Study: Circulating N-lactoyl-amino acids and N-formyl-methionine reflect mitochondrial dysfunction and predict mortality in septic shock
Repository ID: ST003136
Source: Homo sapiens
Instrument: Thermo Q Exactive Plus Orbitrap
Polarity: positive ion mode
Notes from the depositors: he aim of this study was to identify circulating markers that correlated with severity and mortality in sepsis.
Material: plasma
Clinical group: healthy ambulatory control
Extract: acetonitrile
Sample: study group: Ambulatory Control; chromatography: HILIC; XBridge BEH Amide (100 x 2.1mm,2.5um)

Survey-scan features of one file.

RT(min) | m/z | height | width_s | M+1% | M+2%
2.11 | 74.096 | 1.0e6 | 6 | - | -
2.11 | 116.071 | 7.2e5 | 5 | - | -
2.11 | 477.310 | 3.5e5 | 19 | - | -
2.11 | 199.108 | 1.7e5 | 13 | - | -
2.11 | 185.122 | 1.4e5 | 8 | - | -
2.11 | 536.371 | 1.1e5 | 29 | - | -
2.11 | 200.128 | 8.9e4 | 19 | - | -
2.11 | 549.374 | 8.3e4 | 30 | - | -
2.11 | 171.113 | 8.3e4 | 18 | - | -
2.11 | 244.185 | 7.6e4 | 14 | - | -
2.11 | 368.267 | 4.9e4 | 8 | - | -
2.13 | 212.118 | 2.9e5 | 17 | - | -
2.13 | 113.071 | 1.9e5 | 13 | - | -
2.13 | 170.081 | 1.3e5 | 8 | - | -
2.13 | 227.139 | 8.9e4 | 30 | - | -
2.13 | 574.317 | 7.2e4 | 18 | - | -
2.13 | 333.144 | 6.4e4 | 18 | - | -
2.13 | 592.469 | 5.6e4 | 12 | - | -
2.13 | 143.082 | 5.5e4 | 14 | - | -
2.13 | 102.055 | 5.2e4 | 13 | - | -
2.13 | 87.055 | 5.1e4 | 81 | - | -
2.13 | 187.136 | 4.9e4 | 11 | - | -
2.15 | 504.342 | 1.1e5 | 19 | - | -
2.15 | 184.067 | 9.3e4 | 30 | - | -
2.15 | 155.081 | 8.2e4 | 26 | - | -
2.15 | 166.086 | 7.9e4 | 23 | - | -
2.15 | 780.455 | 7.1e4 | 11 | - | -
2.15 | 520.276 | 4.8e4 | 6 | - | -
2.17 | 104.071 | 4.0e5 | 12 | - | -
2.17 | 154.063 | 3.9e5 | 5 | - | -
2.17 | 75.055 | 2.0e5 | 12 | - | -
2.17 | 162.055 | 1.5e5 | 12 | - | -
2.17 | 167.074 | 1.1e5 | 9 | - | -
2.17 | 440.337 | 1.1e5 | 24 | - | -
2.17 | 135.047 | 7.1e4 | 11 | - | -
2.17 | 228.134 | 6.6e4 | 17 | - | -
2.17 | 81.053 | 5.3e4 | 25 | - | -
2.17 | 194.103 | 5.2e4 | 12 | - | -
2.19 | 526.377 | 9.3e5 | 30 | - | -
2.19 | 570.356 | 5.2e5 | 30 | - | -
2.19 | 520.372 | 2.7e5 | 21 | - | -
2.19 | 123.047 | 1.3e5 | 11 | - | -
2.19 | 331.267 | 1.1e5 | 20 | - | -
2.19 | 344.270 | 1.0e5 | 29 | - | -
2.19 | 658.286 | 8.4e4 | 30 | - | -
2.19 | 272.245 | 7.5e4 | 29 | - | -
2.19 | 348.274 | 5.1e4 | 13 | - | -
2.21 | 116.071 | 1.2e6 | 7 | 9 | -
2.21 | 169.097 | 8.3e5 | 19 | 8 | -
2.21 | 496.370 | 5.4e5 | 18 | 34 | -
2.21 | 104.107 | 4.5e5 | 19 | - | -
2.21 | 86.096 | 2.9e5 | 42 | - | -
2.21 | 550.387 | 2.3e5 | 27 | - | -
2.21 | 85.028 | 1.8e5 | 42 | - | -
2.21 | 522.388 | 1.8e5 | 13 | - | -
2.21 | 496.399 | 1.5e5 | 25 | - | -
2.21 | 194.092 | 1.4e5 | 13 | - | -
2.21 | 544.374 | 1.4e5 | 24 | - | -
2.21 | 524.412 | 1.2e5 | 31 | - | -
2.21 | 464.313 | 1.1e5 | 11 | - | -
2.21 | 128.071 | 1.0e5 | 18 | - | -
2.21 | 496.410 | 1.0e5 | 23 | - | -
2.21 | 159.113 | 1.0e5 | 18 | - | -
2.21 | 496.705 | 9.7e4 | 9 | - | -
2.21 | 496.463 | 9.7e4 | 19 | - | -
2.21 | 520.287 | 9.6e4 | 7 | - | -
2.21 | 164.074 | 8.8e4 | 12 | - | -
2.21 | 202.144 | 6.8e4 | 25 | - | -
2.21 | 149.063 | 6.3e4 | 6 | - | -
2.21 | 115.095 | 5.6e4 | 15 | - | -
2.21 | 148.039 | 5.4e4 | 25 | - | -
2.23 | 100.076 | 1.1e6 | 18 | - | -
2.23 | 74.096 | 9.1e5 | 7 | - | -
2.23 | 130.159 | 2.8e5 | 14 | - | -
2.23 | 392.146 | 9.0e4 | 24 | - | -
2.23 | 490.353 | 6.8e4 | 24 | - | -
2.23 | 436.306 | 6.7e4 | 8 | - | -
2.23 | 110.060 | 6.6e4 | 19 | - | -
2.23 | 99.044 | 6.4e4 | 9 | - | -
2.25 | 153.059 | 3.9e5 | 17 | - | -
2.25 | 153.061 | 3.4e5 | 9 | - | -
2.25 | 104.105 | 1.0e5 | 25 | - | -
2.25 | 153.055 | 8.3e4 | 17 | - | -
2.25 | 211.108 | 7.5e4 | 18 | - | -
2.25 | 479.333 | 7.5e4 | 26 | - | -
2.25 | 185.103 | 6.9e4 | 12 | - | -
2.25 | 204.049 | 5.0e4 | 12 | - | -
2.27 | 547.359 | 8.2e5 | 30 | - | -
2.27 | 496.291 | 3.1e5 | 15 | - | -
2.27 | 130.086 | 2.0e5 | 20 | - | -
2.27 | 544.296 | 1.1e5 | 27 | - | -
2.27 | 512.361 | 1.0e5 | 19 | - | -
2.27 | 444.369 | 9.8e4 | 14 | - | -
2.27 | 583.427 | 5.8e4 | 11 | - | -
2.27 | 122.096 | 5.7e4 | 68 | - | -
2.29 | 508.340 | 4.5e5 | 24 | - | -
2.29 | 125.000 | 2.9e5 | 12 | - | -
2.29 | 72.081 | 2.6e5 | 39 | - | -
2.29 | 497.381 | 2.3e5 | 26 | - | -
2.29 | 509.379 | 2.3e5 | 25 | - | -
2.29 | 251.128 | 2.2e5 | 23 | - | -
2.29 | 438.297 | 1.3e5 | 18 | - | -
2.29 | 989.655 | 1.1e5 | 13 | - | -
2.29 | 532.338 | 7.8e4 | 32 | - | -
2.29 | 187.126 | 6.3e4 | 23 | - | -
2.29 | 130.587 | 6.2e4 | 25 | - | -
2.29 | 214.090 | 5.6e4 | 26 | - | -
2.29 | 206.067 | 4.6e4 | 59 | - | -
2.31 | 329.251 | 3.6e5 | 26 | 17 | -
2.31 | 478.329 | 2.5e5 | 24 | - | -
2.31 | 124.083 | 2.0e5 | 29 | - | -
2.31 | 341.251 | 1.9e5 | 25 | - | -
2.31 | 522.314 | 1.5e5 | 8 | - | -
2.31 | 157.975 | 1.2e5 | 44 | - | -
2.31 | 495.975 | 1.1e5 | 21 | - | -
2.31 | 564.306 | 1.0e5 | 33 | - | -
2.31 | 316.229 | 9.8e4 | 23 | - | -
2.31 | 123.092 | 9.1e4 | 19 | - | -
2.31 | 130.083 | 8.2e4 | 25 | - | -
2.31 | 135.080 | 6.5e4 | 22 | - | -
2.31 | 124.334 | 5.3e4 | 23 | - | -
2.33 | 202.053 | 8.2e5 | 13 | 11 | -
2.33 | 442.352 | 2.6e5 | 20 | 32 | -
2.33 | 528.309 | 2.3e5 | 23 | 35 | -
2.33 | 108.044 | 1.9e5 | 13 | - | -
2.33 | 510.393 | 1.8e5 | 18 | 29 | -
2.33 | 581.410 | 1.4e5 | 10 | - | -
2.33 | 127.087 | 1.4e5 | 13 | - | -
2.33 | 246.181 | 1.1e5 | 13 | - | -
2.33 | 530.322 | 9.3e4 | 12 | - | -
2.33 | 241.093 | 7.3e4 | 13 | - | -
2.33 | 71.072 | 5.1e4 | 21 | - | -
2.33 | 147.055 | 4.9e4 | 22 | - | -
2.33 | 71.073 | 4.9e4 | 20 | - | -
2.33 | 193.122 | 4.6e4 | 8 | - | -
2.35 | 991.672 | 1.4e6 | 17 | 55 | 18
2.35 | 578.392 | 6.3e5 | 12 | 36 | -
2.35 | 80.049 | 4.9e5 | 10 | - | -
2.35 | 318.254 | 2.7e5 | 28 | - | -
2.35 | 153.074 | 1.7e5 | 11 | - | -
2.35 | 492.308 | 8.2e4 | 26 | - | -
2.35 | 218.150 | 7.1e4 | 12 | - | -
2.35 | 990.659 | 6.5e4 | 13 | - | -
2.35 | 973.623 | 6.1e4 | 12 | - | -
2.35 | 173.071 | 5.2e4 | 19 | - | -
2.35 | 110.183 | 5.2e4 | 6 | - | -
2.37 | 177.066 | 8.0e5 | 13 | 11 | -
2.37 | 558.295 | 3.3e5 | 13 | 21 | -
2.37 | 414.321 | 3.0e5 | 27 | 30 | -
2.37 | 259.177 | 2.8e5 | 11 | - | -
2.37 | 124.076 | 1.6e5 | 14 | - | -
2.37 | 191.022 | 8.2e4 | 17 | - | -
2.37 | 977.654 | 7.6e4 | 6 | - | -
2.37 | 141.102 | 6.6e4 | 12 | - | -
2.37 | 777.987 | 6.6e4 | 5 | - | -
2.37 | 194.081 | 6.4e4 | 16 | - | -
2.37 | 975.638 | 6.2e4 | 11 | - | -
2.37 | 253.143 | 4.7e4 | 17 | - | -
2.37 | 92.049 | 4.6e4 | 12 | - | -
2.37 | 287.237 | 4.5e4 | 11 | - | -
2.39 | 175.048 | 1.2e6 | 14 | 8 | -
2.39 | 482.360 | 7.8e5 | 24 | 29 | -
2.39 | 268.191 | 6.5e5 | 18 | 18 | -
2.39 | 104.107 | 3.5e5 | 13 | - | -
2.39 | 455.296 | 2.7e5 | 25 | - | -
2.39 | 416.337 | 1.5e5 | 25 | 32 | -
2.39 | 495.969 | 1.2e5 | 4 | - | -
2.39 | 151.061 | 1.1e5 | 7 | - | -
2.39 | 119.086 | 8.8e4 | 24 | - | -
2.39 | 997.623 | 7.0e4 | 13 | - | -
2.39 | 235.173 | 6.2e4 | 10 | - | -
2.39 | 902.815 | 4.8e4 | 10 | - | -
2.41 | 534.295 | 1.0e6 | 14 | 26 | 8
2.41 | 412.305 | 2.9e5 | 31 | - | -
2.41 | 104.992 | 1.1e5 | 18 | - | -
2.41 | 548.275 | 1.0e5 | 10 | - | -
2.41 | 765.986 | 8.0e4 | 7 | - | -
2.41 | 168.113 | 7.9e4 | 14 | - | -
2.41 | 574.316 | 5.7e4 | 8 | - | -
2.41 | 146.060 | 5.5e4 | 11 | - | -
2.41 | 137.046 | 5.0e4 | 10 | - | -
2.41 | 243.134 | 4.9e4 | 11 | - | -
2.41 | 374.290 | 4.8e4 | 24 | - | -
2.41 | 234.133 | 4.5e4 | 17 | - | -
2.43 | 160.097 | 1.1e6 | 10 | 7 | -
2.43 | 338.232 | 8.0e5 | 29 | 28 | -
2.43 | 387.293 | 2.3e5 | 27 | - | -
2.43 | 516.305 | 2.3e5 | 12 | 30 | -
2.43 | 504.308 | 2.2e5 | 14 | 35 | -
2.43 | 157.097 | 2.1e5 | 8 | - | -
2.43 | 274.183 | 2.0e5 | 23 | - | -
2.43 | 524.275 | 1.5e5 | 11 | 34 | -
2.43 | 142.086 | 1.4e5 | 10 | - | -
2.43 | 540.365 | 1.4e5 | 22 | 42 | -
2.43 | 130.065 | 1.3e5 | 18 | - | -
2.43 | 126.066 | 1.2e5 | 11 | - | -
2.43 | 182.079 | 1.1e5 | 12 | - | -
2.43 | 276.199 | 1.0e5 | 24 | - | -
2.43 | 148.097 | 9.2e4 | 8 | - | -
2.43 | 95.024 | 9.0e4 | 10 | - | -
2.43 | 115.087 | 8.5e4 | 13 | - | -
2.43 | 403.258 | 7.9e4 | 13 | - | -
2.43 | 538.350 | 7.3e4 | 12 | - | -
2.43 | 326.232 | 6.9e4 | 26 | - | -
2.43 | 540.305 | 6.9e4 | 12 | - | -
2.43 | 532.280 | 6.7e4 | 7 | - | -
2.43 | 176.071 | 6.4e4 | 17 | - | -
2.43 | 129.102 | 6.2e4 | 10 | - | -
2.43 | 495.222 | 5.8e4 | 33 | - | -
2.43 | 809.587 | 5.5e4 | 7 | - | -
2.43 | 134.081 | 4.9e4 | 8 | - | -
2.43 | 251.077 | 4.7e4 | 12 | - | -
2.45 | 145.097 | 2.7e5 | 10 | - | -
2.45 | 129.066 | 1.6e5 | 10 | - | -
2.45 | 84.044 | 1.4e5 | 55 | - | -
2.45 | 112.051 | 9.3e4 | 7 | - | -
2.45 | 185.092 | 9.0e4 | 7 | - | -
2.45 | 385.278 | 6.9e4 | 33 | - | -
2.47 | 454.292 | 1.2e6 | 26 | - | -
2.47 | 80.049 | 4.2e5 | 42 | - | -
2.47 | 416.316 | 1.9e5 | 30 | 39 | -
2.47 | 452.277 | 8.6e4 | 24 | - | -
2.47 | 141.004 | 8.0e4 | 12 | - | -
2.49 | 74.096 | 8.8e5 | 44 | - | -
2.49 | 500.276 | 3.5e5 | 20 | 34 | -
2.49 | 168.065 | 2.8e5 | 13 | - | -
2.49 | 476.276 | 2.4e5 | 19 | - | -
2.49 | 490.290 | 2.0e5 | 13 | 24 | -
2.51 | 167.056 | 3.8e5 | 13 | 6 | -
2.51 | 150.055 | 1.7e5 | 12 | - | -
2.51 | 506.264 | 6.5e4 | 11 | - | -
2.53 | 687.185 | 3.5e5 | 9 | 30 | -
2.53 | 179.079 | 4.9e4 | 9 | - | -
2.55 | 96.044 | 9.1e5 | 13 | 6 | -
2.55 | 189.038 | 9.5e4 | 10 | - | -
2.55 | 137.107 | 6.2e4 | 12 | - | -
2.57 | 167.079 | 6.5e5 | 9 | 6 | -
2.57 | 410.290 | 1.0e5 | 41 | - | -
2.57 | 211.020 | 9.2e4 | 10 | - | -
2.57 | 162.986 | 8.3e4 | 9 | - | -
2.57 | 223.105 | 7.8e4 | 27 | - | -
2.57 | 96.922 | 4.9e4 | 15 | - | -
2.57 | 246.997 | 4.6e4 | 7 | - | -
2.59 | 302.232 | 1.2e6 | 22 | 16 | -
2.59 | 386.290 | 8.4e5 | 32 | - | -
2.59 | 388.306 | 5.0e5 | 25 | 24 | -
2.59 | 384.274 | 2.8e5 | 30 | - | -
2.59 | 336.216 | 2.5e5 | 19 | - | -
2.59 | 111.020 | 1.7e5 | 10 | - | -
2.59 | 85.028 | 1.5e5 | 6 | - | -
2.59 | 140.068 | 1.1e5 | 11 | - | -
2.59 | 550.290 | 8.2e4 | 31 | - | -
2.59 | 218.007 | 7.4e4 | 18 | - | -
2.59 | 112.018 | 7.3e4 | 10 | - | -
2.59 | 382.259 | 7.1e4 | 32 | - | -
2.59 | 80.948 | 6.6e4 | 37 | - | -
2.59 | 310.218 | 5.2e4 | 18 | - | -
2.59 | 155.154 | 4.5e4 | 15 | - | -
2.61 | 102.066 | 8.3e5 | 12 | 4 | -
2.61 | 86.060 | 7.6e5 | 15 | 5 | -
2.61 | 237.038 | 4.4e5 | 12 | 8 | 9
2.61 | 208.154 | 3.7e5 | 12 | 11 | -
2.61 | 191.017 | 1.7e5 | 9 | - | -
2.61 | 188.014 | 1.2e5 | 10 | - | -
2.61 | 99.055 | 1.1e5 | 89 | - | -
2.61 | 213.123 | 1.1e5 | 12 | - | -
2.61 | 122.069 | 8.6e4 | 10 | - | -
2.61 | 105.037 | 6.9e4 | 13 | - | -
2.61 | 226.068 | 6.0e4 | 11 | - | -
2.63 | 254.046 | 1.1e5 | 13 | - | -
2.65 | 221.065 | 1.1e6 | 12 | 8 | -
2.65 | 150.058 | 7.1e5 | 12 | - | -
2.65 | 232.064 | 6.0e5 | 15 | 10 | 4
2.65 | 171.088 | 4.4e5 | 12 | 6 | -
2.65 | 114.091 | 4.2e5 | 15 | - | -
2.65 | 98.060 | 2.1e5 | 13 | - | -
2.65 | 330.227 | 1.6e5 | 24 | - | -
2.65 | 234.043 | 1.3e5 | 13 | - | -
2.65 | 291.252 | 7.3e4 | 7 | - | -
2.65 | 265.116 | 7.3e4 | 15 | - | -
2.65 | 152.107 | 6.7e4 | 12 | - | -
2.65 | 90.037 | 6.0e4 | 13 | - | -
2.65 | 186.056 | 5.9e4 | 11 | - | -
2.65 | 132.048 | 5.4e4 | 12 | - | -
2.65 | 521.272 | 5.3e4 | 27 | - | -
2.65 | 306.042 | 5.2e4 | 12 | - | -
2.67 | 300.217 | 8.1e5 | 23 | 20 | -
2.67 | 167.093 | 4.8e5 | 12 | 11 | -
2.67 | 267.077 | 1.8e5 | 13 | 15 | -
2.67 | 211.119 | 1.5e5 | 11 | - | -
2.67 | 113.071 | 1.3e5 | 12 | - | -
2.67 | 107.967 | 1.1e5 | 33 | - | -
2.67 | 139.050 | 8.8e4 | 12 | - | -
2.67 | 180.088 | 7.1e4 | 12 | - | -
2.67 | 516.317 | 5.2e4 | 23 | - | -
2.69 | 208.111 | 6.2e4 | 11 | - | -
2.69 | 161.032 | 4.8e4 | 10 | - | -
2.69 | 144.927 | 4.7e4 | 15 | - | -
2.71 | 128.954 | 1.2e5 | 12 | - | -
2.71 | 243.046 | 8.3e4 | 12 | - | -
2.74 | 140.082 | 5.6e5 | 6 | - | -
2.74 | 245.095 | 1.5e5 | 15 | 12 | -
2.74 | 184.037 | 7.6e4 | 9 | - | -
2.74 | 283.051 | 6.2e4 | 12 | - | -
2.76 | 204.134 | 8.1e5 | 11 | 9 | -
2.76 | 168.063 | 2.7e5 | 12 | 7 | -
2.76 | 142.061 | 2.1e5 | 12 | - | -
2.80 | 199.108 | 2.7e5 | 16 | 11 | -
2.82 | 128.082 | 1.0e6 | 11 | 5 | -
2.82 | 95.060 | 6.2e5 | 12 | 6 | -
2.82 | 112.087 | 2.1e5 | 13 | - | -
2.82 | 212.103 | 1.9e5 | 12 | - | -
2.82 | 235.119 | 1.3e5 | 13 | - | -
2.82 | 155.095 | 1.3e5 | 12 | - | -
2.82 | 136.087 | 1.1e5 | 13 | - | -
2.82 | 195.077 | 9.8e4 | 18 | - | -
2.82 | 84.081 | 8.5e4 | 12 | - | -
2.82 | 325.089 | 7.7e4 | 15 | - | -
2.82 | 189.056 | 5.5e4 | 12 | - | -
2.84 | 140.082 | 1.2e6 | 6 | 7 | -
2.84 | 176.079 | 9.5e4 | 12 | - | -
2.86 | 234.085 | 2.2e5 | 11 | - | -
2.86 | 248.168 | 1.8e5 | 23 | 12 | -
2.86 | 132.987 | 1.5e5 | 13 | - | -
2.86 | 135.997 | 9.9e4 | 12 | - | -
2.86 | 585.266 | 9.9e4 | 17 | 34 | -
2.86 | 332.183 | 7.7e4 | 23 | - | -
2.86 | 154.092 | 7.4e4 | 13 | - | -
2.86 | 541.145 | 4.9e4 | 7 | - | -
2.88 | 512.335 | 1.2e6 | 29 | 28 | 5
2.88 | 171.149 | 1.2e6 | 5 | - | -
2.88 | 271.165 | 9.4e5 | 29 | - | -
2.88 | 360.274 | 7.4e5 | 13 | 22 | -
2.88 | 293.147 | 6.7e5 | 26 | - | -
2.88 | 358.259 | 4.8e5 | 29 | 22 | -
2.88 | 285.071 | 3.7e5 | 20 | 15 | -
2.88 | 432.311 | 2.4e5 | 37 | - | -
2.88 | 85.028 | 2.1e5 | 22 | - | -
2.88 | 525.171 | 1.9e5 | 18 | 34 | -
2.88 | 198.062 | 1.7e5 | 12 | - | -
2.88 | 167.074 | 1.0e5 | 11 | - | -
2.88 | 547.152 | 8.6e4 | 16 | 27 | -
2.88 | 183.074 | 8.5e4 | 10 | - | -
2.88 | 262.144 | 6.3e4 | 10 | - | -
2.88 | 164.074 | 6.3e4 | 10 | - | -
2.88 | 467.348 | 5.5e4 | 32 | - | -
2.88 | 229.143 | 4.9e4 | 22 | - | -
2.88 | 290.230 | 4.5e4 | 20 | - | -
2.90 | 140.082 | 1.3e6 | 6 | 7 | -
2.90 | 105.066 | 1.1e5 | 10 | - | -
2.90 | 162.058 | 8.4e4 | 23 | - | -
2.90 | 172.097 | 6.9e4 | 44 | - | -
2.90 | 279.063 | 6.0e4 | 16 | - | -
2.90 | 127.039 | 5.7e4 | 24 | - | -
2.92 | 301.045 | 9.7e4 | 20 | - | -
2.92 | 202.086 | 7.2e4 | 21 | - | -
2.92 | 224.029 | 7.2e4 | 20 | - | -
2.92 | 370.048 | 4.6e4 | 18 | - | -
2.94 | 151.061 | 5.5e5 | 4 | - | -
2.94 | 534.316 | 3.9e5 | 31 | 28 | -
2.94 | 472.303 | 2.0e5 | 18 | - | -
2.94 | 356.243 | 1.7e5 | 20 | 19 | -
2.94 | 143.082 | 1.5e5 | 13 | - | -
2.94 | 172.152 | 1.4e5 | 10 | - | -
2.94 | 245.186 | 1.3e5 | 21 | 16 | -
2.94 | 309.121 | 9.6e4 | 23 | - | -
2.94 | 433.314 | 6.9e4 | 34 | - | -
2.96 | 263.089 | 5.5e5 | 16 | 13 | -
2.96 | 190.050 | 3.0e5 | 25 | 12 | -
2.96 | 479.229 | 1.7e5 | 18 | 31 | -
2.96 | 180.066 | 1.5e5 | 19 | - | -
2.96 | 239.091 | 1.5e5 | 18 | - | -
2.96 | 303.095 | 1.4e5 | 12 | 15 | -
2.96 | 281.113 | 1.3e5 | 18 | - | -
2.96 | 273.094 | 1.3e5 | 11 | - | -
2.96 | 272.169 | 1.3e5 | 29 | - | -
2.96 | 105.034 | 1.2e5 | 23 | - | -
2.96 | 259.165 | 1.1e5 | 15 | - | -
2.96 | 281.105 | 1.1e5 | 13 | - | -
2.96 | 166.072 | 9.8e4 | 10 | - | -
2.96 | 281.147 | 8.3e4 | 11 | - | -
2.96 | 582.245 | 7.3e4 | 18 | - | -
2.96 | 279.121 | 6.5e4 | 12 | - | -
2.96 | 194.085 | 6.1e4 | 11 | - | -
2.96 | 270.095 | 5.1e4 | 12 | - | -
2.96 | 346.241 | 5.0e4 | 29 | - | -
2.96 | 605.236 | 4.6e4 | 17 | 39 | -
2.98 | 583.255 | 1.2e6 | 17 | 37 | -
2.98 | 308.085 | 9.7e5 | 11 | 12 | -
2.98 | 450.321 | 3.3e5 | 34 | 30 | -
2.98 | 215.070 | 1.8e5 | 9 | - | -
2.98 | 137.071 | 1.7e5 | 21 | - | -
2.98 | 150.058 | 1.3e5 | 10 | - | -
2.98 | 133.032 | 1.1e5 | 11 | - | -
2.98 | 294.150 | 9.5e4 | 22 | - | -
2.98 | 173.078 | 9.2e4 | 10 | - | -
2.98 | 197.084 | 7.4e4 | 13 | - | -
2.98 | 101.071 | 7.3e4 | 63 | - | -
2.98 | 334.198 | 5.5e4 | 13 | - | -
2.98 | 470.288 | 5.4e4 | 21 | - | -
